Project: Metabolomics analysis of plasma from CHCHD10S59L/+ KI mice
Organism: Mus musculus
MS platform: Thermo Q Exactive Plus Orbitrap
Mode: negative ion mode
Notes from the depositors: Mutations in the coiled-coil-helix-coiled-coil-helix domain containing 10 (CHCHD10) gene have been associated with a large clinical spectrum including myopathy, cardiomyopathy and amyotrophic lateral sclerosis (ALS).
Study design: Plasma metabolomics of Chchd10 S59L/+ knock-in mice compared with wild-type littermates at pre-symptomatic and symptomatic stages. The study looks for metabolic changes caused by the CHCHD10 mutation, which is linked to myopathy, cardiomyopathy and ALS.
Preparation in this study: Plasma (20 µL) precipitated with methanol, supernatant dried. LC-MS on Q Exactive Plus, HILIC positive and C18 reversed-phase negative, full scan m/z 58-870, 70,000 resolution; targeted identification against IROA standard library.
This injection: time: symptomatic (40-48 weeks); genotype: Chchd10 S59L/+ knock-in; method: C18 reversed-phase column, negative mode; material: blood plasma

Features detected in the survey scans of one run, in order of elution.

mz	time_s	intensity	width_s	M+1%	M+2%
274.859	30	1.4e5	33	-	-
184.915	30	5.9e4	14	-	-
191.846	30	1.9e5	49	-	-
218.861	30	5.9e4	2	-	-
263.849	30	1.4e5	36	-	-
190.851	30	8.2e4	5	-	-
285.782	31	7.4e4	11	-	-
100.932	31	1.7e5	6	-	-
221.947	31	1.1e5	22	-	-
201.859	31	8.0e4	1	-	-
341.789	31	7.0e4	4	-	-
260.818	31	6.8e4	13	-	-
258.819	31	5.3e4	19	-	-
100.925	32	2.6e5	12	-	-
200.858	32	2.0e5	41	-	-
145.929	32	1.2e5	3	-	-
306.817	32	6.1e4	9	-	-
259.819	32	6.1e4	13	-	-
161.893	32	2.1e5	67	-	-
124.893	32	1.3e5	66	-	-
148.938	32	1.0e5	42	-	-
361.777	32	1.0e5	28	-	-
208.824	32	9.4e4	45	-	-
287.776	32	2.9e5	39	31	-
188.887	33	1.0e5	30	-	-
220.849	33	1.4e5	25	-	-
203.845	33	2.0e5	51	-	-
210.821	33	5.5e4	9	-	-
117.924	34	1.5e5	4	-	-
115.932	34	1.0e5	3	-	-
189.866	34	9.8e4	24	-	-
304.817	34	6.4e4	6	-	-
310.860	34	6.3e4	10	-	-
245.856	34	6.3e4	9	-	-
465.788	34	6.0e4	11	-	-
91.002	34	5.3e4	21	-	-
246.887	35	1.7e5	51	-	-
217.854	35	1.1e5	23	-	-
354.859	35	1.2e5	5	-	-
116.960	35	1.0e5	4	-	-
152.924	35	1.0e5	35	-	-
193.844	35	6.4e4	15	-	-
322.887	35	6.4e4	8	-	-
173.870	36	2.0e5	43	-	-
318.779	36	7.6e4	14	-	-
205.861	37	2.6e5	47	-	-
116.893	37	1.1e5	3	-	-
256.847	37	8.6e4	29	-	-
263.856	37	7.2e4	17	-	-
145.929	37	1.4e5	5	-	-
383.783	38	1.1e5	36	-	-
301.817	38	5.7e4	24	-	-
333.782	38	1.2e5	34	-	-
142.928	38	1.4e5	49	-	-
158.978	39	2.5e5	4	-	-
379.778	39	1.8e5	41	-	-
252.823	39	5.5e4	14	-	-
275.906	39	1.4e5	3	-	-
212.910	39	8.4e4	8	-	-
280.869	39	7.2e4	2	-	-
172.862	39	6.4e4	6	-	-
230.909	39	5.8e4	3	-	-
116.914	39	1.8e5	1	-	-
207.832	39	8.1e4	18	-	-
115.907	39	6.6e4	2	-	-
368.750	40	1.3e5	47	-	-
329.839	41	1.8e5	56	-	-
436.816	41	1.1e5	42	-	-
161.925	41	2.4e5	49	-	-
345.813	42	8.6e4	25	-	-
377.844	42	7.2e4	14	-	-
225.861	42	5.3e4	29	-	-
376.784	43	2.2e5	49	-	-
259.872	43	1.2e5	46	-	-
234.856	43	6.4e4	3	-	-
194.924	43	2.2e5	68	-	-
350.784	43	1.2e5	38	-	-
382.788	43	6.2e4	6	-	-
465.716	43	5.6e4	2	-	-
387.834	43	5.4e4	29	-	-
262.819	44	1.0e5	26	-	-
72.992	44	5.3e4	23	-	-
145.929	44	1.5e5	5	-	-
467.786	44	7.0e4	9	-	-
94.925	44	6.9e4	39	-	-
161.945	44	5.9e4	61	-	-
459.783	44	5.5e4	9	-	-
172.957	45	1.4e5	7	-	-
116.962	45	5.7e4	3	-	-
208.934	45	2.7e5	83	-	-
116.894	45	9.5e4	8	-	-
188.858	45	1.1e5	43	-	-
231.861	45	5.6e4	12	-	-
370.747	45	5.4e4	6	-	-
145.929	46	1.1e5	2	-	-
490.756	46	5.4e4	20	-	-
311.834	46	2.7e5	51	24	-
187.850	46	1.8e5	48	-	-
223.902	46	1.0e5	8	-	-
391.809	46	6.7e4	7	-	-
340.860	47	1.1e5	25	-	-
257.914	47	2.7e5	146	-	-
183.912	47	1.4e5	84	-	-
467.712	47	1.7e5	48	-	-
253.819	47	1.1e5	28	-	-
287.869	47	8.1e4	68	-	-
237.908	47	8.1e4	31	-	-
97.028	47	6.2e4	8	-	-
411.796	47	5.8e4	20	-	-
218.861	47	5.4e4	7	-	-
258.857	47	5.4e4	3	-	-
462.741	47	5.3e4	9	-	-
469.782	47	2.7e5	48	-	-
446.767	47	9.3e4	32	-	-
205.035	47	5.7e4	5	-	-
365.884	48	1.9e5	121	-	-
208.931	48	1.5e5	74	-	-
259.963	48	1.3e5	123	-	-
341.109	48	1.2e5	5	-	-
307.817	48	9.4e4	32	-	-
116.960	48	9.4e4	5	-	-
247.962	48	6.2e4	11	-	-
267.808	48	5.3e4	9	-	-
432.792	49	5.7e4	8	-	-
251.822	49	2.8e5	53	-	-
486.032	49	8.8e4	6	-	-
145.929	49	1.3e5	6	-	-
97.930	49	1.2e5	52	-	-
440.027	49	5.6e4	5	-	-
108.934	50	7.9e4	6	-	-
195.066	50	5.5e4	16	-	-
164.895	50	2.1e5	69	-	-
117.924	50	1.7e5	27	-	-
184.889	50	1.0e5	5	-	-
100.925	51	2.4e5	14	-	-
187.888	51	1.1e5	39	-	-
381.787	51	2.6e5	48	-	-
116.894	51	8.7e4	4	-	-
526.710	51	9.6e4	27	-	-
428.761	51	7.6e4	12	-	-
357.831	51	5.4e4	2	-	-
305.968	52	1.8e5	110	-	-
118.942	52	7.7e4	20	-	-
182.899	53	5.3e4	15	-	-
340.830	53	6.6e4	29	-	-
145.929	53	1.2e5	1	-	-
463.769	54	7.7e4	24	-	-
89.924	54	7.5e4	24	-	-
502.780	54	1.3e5	40	-	-
315.864	54	2.3e5	102	-	-
218.861	54	5.6e4	3	-	-
276.989	54	5.6e4	15	-	-
450.709	55	1.0e5	35	-	-
322.864	55	1.0e5	51	-	-
291.884	55	1.6e5	133	-	-
344.822	55	1.4e5	30	-	-
315.850	55	8.3e4	21	-	-
275.919	55	5.5e4	14	-	-
116.894	55	7.9e4	5	-	-
313.850	56	8.3e4	21	-	-
420.842	56	2.2e5	70	-	-
148.918	56	1.5e5	35	-	-
241.892	56	1.4e5	88	-	-
276.858	56	1.3e5	32	-	-
125.898	56	1.1e5	4	-	-
482.812	56	8.3e4	38	-	-
217.952	56	7.1e4	3	-	-
115.907	56	6.2e4	2	-	-
310.860	56	6.0e4	4	-	-
543.712	56	5.7e4	16	-	-
177.940	56	5.6e4	60	-	-
501.787	56	5.6e4	16	-	-
439.791	57	5.8e4	14	-	-
413.792	57	2.4e5	51	-	-
331.893	57	6.2e4	4	-	-
325.861	57	6.0e4	15	-	-
209.935	58	1.5e5	71	-	-
116.961	58	8.2e4	5	-	-
118.942	58	6.3e4	22	-	-
441.787	58	2.3e5	50	-	-
395.781	58	2.1e5	33	17	-
350.874	58	1.4e5	44	-	-
660.710	58	1.2e5	32	-	-
145.929	58	1.2e5	1	-	-
268.825	59	8.3e4	26	-	-
314.831	59	6.1e4	55	-	-
115.932	59	5.9e4	3	-	-
100.925	59	2.3e5	7	-	-
162.932	59	9.5e4	29	-	-
115.907	59	8.0e4	1	-	-
314.851	59	6.7e4	18	-	-
145.929	60	1.4e5	1	-	-
219.931	60	9.1e4	19	-	-
262.858	60	8.4e4	11	-	-
116.940	60	1.5e5	3	-	-
135.945	60	1.0e5	15	-	-
457.788	60	8.0e4	12	-	-
354.836	60	5.8e4	24	-	-
233.947	61	2.5e5	157	-	-
100.925	61	1.9e5	2	-	-
104.927	61	2.8e5	58	-	-
116.894	61	7.4e4	6	-	-
111.019	62	2.0e5	91	-	-
237.924	62	6.5e4	36	-	-
358.810	63	7.0e4	39	-	-
174.828	63	7.8e4	6	-	-
199.899	63	2.3e5	152	-	-
145.929	63	1.2e5	3	-	-
237.930	64	2.3e5	77	-	-
275.919	64	5.5e4	4	-	-
102.947	64	8.2e4	15	-	-
252.916	65	7.5e4	32	-	-
299.828	65	1.4e5	30	-	-
301.824	65	1.0e5	37	-	-
126.891	65	5.7e4	4	-	-
145.929	65	1.2e5	2	-	-
116.894	66	7.4e4	4	-	-
241.883	66	2.5e5	111	-	-
116.941	66	9.6e4	2	-	-
392.847	67	8.2e4	33	-	-
189.956	67	7.6e4	6	-	-
145.929	67	1.2e5	3	-	-
127.014	68	5.5e4	6	-	-
100.925	68	1.8e5	34	-	-
240.902	68	7.3e4	3	-	-
231.968	68	1.4e5	149	-	-
116.961	68	6.3e4	3	-	-
277.973	69	9.2e4	73	-	-
116.894	70	6.3e4	5	-	-
291.953	70	1.1e5	69	-	-
115.932	71	6.0e4	3	-	-
116.940	71	1.7e5	3	-	-
174.828	72	6.4e4	8	-	-
156.894	72	2.2e5	92	-	-
117.924	73	1.4e5	28	-	-
145.929	74	1.1e5	5	-	-
118.932	74	2.8e5	6	-	-
116.894	74	6.3e4	4	-	-
275.958	75	1.1e5	95	-	-
145.929	77	1.0e5	2	-	-
105.935	77	2.0e5	37	-	-
92.928	80	2.2e5	39	-	-
145.929	80	1.2e5	3	-	-
261.942	80	8.5e4	58	-	-
153.912	80	7.3e4	14	-	-
102.947	80	7.2e4	11	-	-
116.894	81	5.9e4	6	-	-
332.797	81	6.0e4	22	-	-
118.932	81	2.4e5	4	-	-
145.929	83	1.2e5	3	-	-
118.932	84	2.3e5	6	-	-
116.961	87	5.3e4	5	-	-
303.914	87	6.7e4	11	-	-
118.932	88	2.0e5	4	-	-
142.946	91	7.2e4	39	-	-
123.901	93	2.0e5	3	-	-
145.929	93	8.9e4	3	-	-
118.932	94	2.1e5	3	-	-
117.918	95	2.2e5	8	-	-
98.955	95	7.9e4	82	-	-
145.929	96	8.7e4	2	-	-
118.932	97	1.9e5	2	-	-
118.931	98	1.5e5	1	-	-
145.929	98	8.0e4	4	-	-
118.932	102	1.6e5	1	-	-
145.929	102	8.2e4	3	-	-
145.929	104	8.3e4	3	-	-
91.002	104	5.3e4	7	-	-
118.932	105	1.7e5	5	-	-
117.918	106	2.0e5	6	-	-
281.924	106	5.5e4	59	-	-
123.901	107	2.2e5	29	-	-
142.946	111	7.4e4	17	-	-
117.918	111	2.1e5	9	-	-
118.932	111	1.6e5	4	-	-
145.929	111	8.8e4	5	-	-
102.947	114	6.6e4	34	-	-
145.929	114	7.3e4	4	-	-
114.950	115	1.6e5	20	-	-
118.932	116	1.5e5	3	-	-
145.929	116	6.8e4	1	-	-
118.931	117	1.4e5	2	-	-
231.871	118	6.5e4	204	-	-
117.918	119	1.8e5	14	-	-
145.929	119	7.6e4	3	-	-
118.931	121	1.3e5	1	-	-
117.018	122	1.6e5	11	-	-
118.932	122	1.5e5	2	-	-
142.946	122	8.0e4	160	-	-
221.947	124	9.0e4	33	-	-
118.932	127	1.4e5	7	-	-
145.929	129	7.1e4	2	-	-
123.901	129	1.9e5	6	-	-
118.932	131	1.2e5	7	-	-
275.880	131	7.6e4	289	-	-
114.950	132	1.7e5	47	-	-
104.927	137	1.6e5	406	-	-
116.915	137	6.6e4	1	-	-
117.918	137	1.6e5	3	-	-
145.929	138	7.1e4	3	-	-
117.918	141	1.6e5	7	-	-
118.932	141	1.3e5	8	-	-
146.960	142	1.5e5	5	-	-
145.929	142	7.2e4	6	-	-
248.919	143	5.7e4	31	-	-
118.932	147	1.2e5	1	-	-
117.018	147	1.7e5	51	-	-
117.918	147	1.4e5	1	-	-
116.914	147	7.0e4	2	-	-
118.932	148	1.2e5	18	-	-
146.923	149	7.4e4	78	-	-
111.019	151	1.5e5	3	-	-
145.929	151	6.4e4	9	-	-
145.929	156	6.1e4	5	-	-
113.925	159	2.5e5	37	-	-
117.918	159	1.5e5	2	-	-
111.019	160	1.6e5	12	-	-
145.929	161	6.2e4	2	-	-
145.929	165	6.7e4	8	-	-
111.019	165	1.6e5	2	-	-
113.023	166	2.1e5	28	-	-
128.958	166	1.4e5	127	-	-
118.931	167	1.0e5	1	-	-
145.050	167	1.9e5	5	-	-
117.918	169	1.5e5	17	-	-
118.932	169	1.2e5	3	-	-
123.945	170	1.4e5	129	-	-
111.019	171	1.8e5	21	-	-
199.936	173	9.5e4	220	-	-
145.929	176	5.4e4	2	-	-
90.932	179	2.5e5	17	-	-
114.950	179	1.7e5	152	-	-
145.929	180	5.5e4	4	-	-
146.960	180	1.7e5	71	-	-
132.867	181	2.1e5	111	-	-
145.929	182	6.5e4	7	-	-
145.050	182	2.2e5	17	-	-
113.023	183	2.1e5	13	-	-
117.018	183	1.6e5	15	-	-
118.932	183	9.9e4	3	-	-
118.932	186	1.1e5	5	-	-
117.918	189	1.3e5	40	-	-
295.940	190	6.0e4	118	-	-
145.929	192	6.0e4	7	-	-
113.925	193	2.0e5	6	-	-
271.895	193	5.5e4	140	-	-
118.932	194	1.0e5	6	-	-
90.932	196	2.4e5	9	-	-
188.907	197	7.1e4	150	-	-
111.019	197	1.7e5	11	-	-
145.929	199	5.7e4	5	-	-
113.023	200	1.8e5	8	-	-
145.929	201	5.4e4	6	-	-
111.019	203	1.6e5	22	-	-
113.925	205	2.1e5	9	-	-
195.855	205	7.2e4	173	-	-
145.929	206	6.9e4	2	-	-
117.018	207	1.7e5	16	-	-
118.932	207	9.7e4	13	-	-
171.834	207	8.1e4	112	-	-
90.932	207	2.4e5	6	-	-
113.925	209	1.9e5	4	-	-
123.901	209	1.7e5	30	-	-
145.929	210	5.7e4	6	-	-
146.960	215	1.8e5	25	-	-
118.932	216	9.7e4	9	-	-
117.018	218	1.7e5	16	-	-
145.929	219	5.5e4	2	-	-
145.929	223	5.8e4	9	-	-
111.019	224	1.6e5	10	-	-
118.932	226	1.0e5	7	-	-
177.844	226	6.4e4	3	-	-
199.805	228	1.4e5	173	-	-
197.852	228	8.7e4	165	-	-
118.932	228	8.3e4	3	-	-
111.019	232	1.5e5	8	-	-
156.894	232	1.4e5	95	-	-
117.018	233	1.7e5	7	-	-
118.932	233	9.0e4	13	-	-
90.932	237	2.3e5	5	-	-
113.925	237	2.0e5	33	-	-
145.929	239	6.1e4	11	-	-
90.932	241	2.1e5	6	-	-
111.019	241	1.7e5	6	-	-
145.929	242	5.4e4	7	-	-
117.018	242	1.5e5	4	-	-
117.018	246	1.7e5	6	-	-
145.929	247	5.8e4	3	-	-
118.932	248	8.6e4	11	-	-
90.932	250	2.2e5	15	-	-
195.810	250	2.3e5	191	-	-
113.925	252	1.8e5	9	-	-
117.018	252	1.7e5	7	-	-
118.931	255	8.4e4	1	-	-
113.925	257	1.9e5	14	-	-
229.874	257	1.6e5	410	-	-
118.932	257	9.1e4	6	-	-
117.018	258	1.6e5	5	-	-
90.932	262	1.9e5	3	-	-
117.018	263	1.7e5	3	-	-
